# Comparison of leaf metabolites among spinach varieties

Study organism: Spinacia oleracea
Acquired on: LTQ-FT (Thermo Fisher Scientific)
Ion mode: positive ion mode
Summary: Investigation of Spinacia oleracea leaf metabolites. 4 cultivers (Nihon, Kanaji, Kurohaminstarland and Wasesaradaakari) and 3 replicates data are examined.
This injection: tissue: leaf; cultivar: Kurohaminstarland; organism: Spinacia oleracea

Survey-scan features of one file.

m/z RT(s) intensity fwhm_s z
810.899 1806 1.0e4 30 -
188.019 1806 1.0e4 44 -
609.298 1806 7.2e3 37 -
269.814 1808 1.0e4 14 -
1123.675 1808 9.9e3 18 -
377.037 1811 7.1e3 30 -
1162.562 1813 5.5e4 9 -
932.780 1813 4.8e4 36 -
932.492 1813 3.8e4 50 -
932.350 1813 3.8e4 34 -
266.232 1813 3.3e4 14 -
540.600 1813 5.5e3 39 -
239.211 1813 4.7e3 16 -
932.636 1815 4.4e4 37 -
1087.739 1815 3.4e4 18 -
1013.494 1815 2.9e4 12 1
541.280 1815 2.0e4 46 -
1088.074 1818 1.8e4 69 -
188.020 1818 6.4e3 14 -
932.206 1820 1.8e4 21 -
933.066 1820 1.4e4 57 -
142.097 1822 2.3e4 19 -
932.922 1827 2.3e4 31 -
1088.240 1827 2.3e4 19 -
955.954 1827 1.7e4 11 -
1087.404 1827 1.1e4 23 -
1039.404 1827 1.1e4 27 -
439.346 1827 1.1e4 28 -
304.641 1827 8.9e3 70 -
973.459 1827 8.5e3 20 -
793.365 1829 1.7e4 22 1
972.982 1829 1.5e4 18 -
993.399 1829 8.4e3 15 -
378.042 1829 6.0e3 46 -
517.716 1831 5.1e4 24 2
266.232 1831 3.3e4 16 -
1068.985 1831 1.4e4 25 -
394.327 1831 8.1e3 17 -
811.434 1831 8.1e3 30 -
1103.703 1835 6.2e3 15 -
653.149 1838 2.6e4 8 -
972.507 1838 7.0e3 17 -
266.232 1839 4.0e4 27 -
356.586 1839 2.0e4 8 -
249.206 1839 1.5e4 86 -
188.020 1839 1.0e4 27 -
280.248 1839 9.0e3 55 -
189.017 1839 5.8e3 15 -
142.097 1841 2.3e4 19 -
633.399 1845 3.3e4 9 1
932.922 1845 1.5e4 19 -
324.207 1845 6.8e3 22 -
377.041 1847 4.5e4 11 -
381.035 1847 1.3e4 62 -
382.029 1847 1.2e4 126 -
609.299 1850 7.9e3 56 -
1087.573 1852 1.9e4 31 -
224.185 1852 1.1e4 9 -
1087.405 1852 1.0e4 13 -
469.353 1854 3.7e4 64 -
609.263 1854 1.6e4 15 -
1103.701 1856 7.7e3 15 -
379.038 1858 3.2e4 18 -
142.097 1860 1.9e4 9 -
609.263 1863 1.1e4 11 -
235.165 1865 1.3e4 25 -
539.619 1865 1.2e4 19 -
415.197 1865 1.1e4 19 -
198.185 1865 9.8e3 28 -
189.017 1865 5.3e3 17 -
142.097 1867 2.3e4 28 -
808.792 1869 1.6e4 50 -
969.123 1869 1.0e4 19 -
244.190 1871 2.0e4 8 -
1211.680 1871 1.4e4 37 -
692.534 1871 9.7e3 42 -
969.497 1871 9.0e3 44 -
236.184 1873 3.8e4 65 -
810.378 1873 2.2e4 203 -
1211.430 1873 1.2e4 25 -
807.920 1873 1.1e4 44 3
540.599 1873 6.8e3 26 -
969.948 1875 4.1e4 20 -
807.776 1875 1.4e4 12 -
391.284 1875 8.9e3 124 -
143.118 1875 6.6e3 31 -
692.964 1877 1.1e4 23 -
969.295 1877 1.1e4 14 -
394.321 1877 1.0e4 23 -
377.041 1879 5.7e4 12 -
807.622 1879 3.9e4 35 1
266.232 1879 3.1e4 20 -
968.945 1879 3.0e4 27 -
609.263 1879 1.6e4 48 -
932.492 1879 1.4e4 17 -
607.264 1879 1.0e4 76 -
611.287 1881 2.4e4 223 -
347.076 1881 8.2e3 25 -
570.325 1881 7.7e3 39 -
969.695 1881 7.0e3 50 -
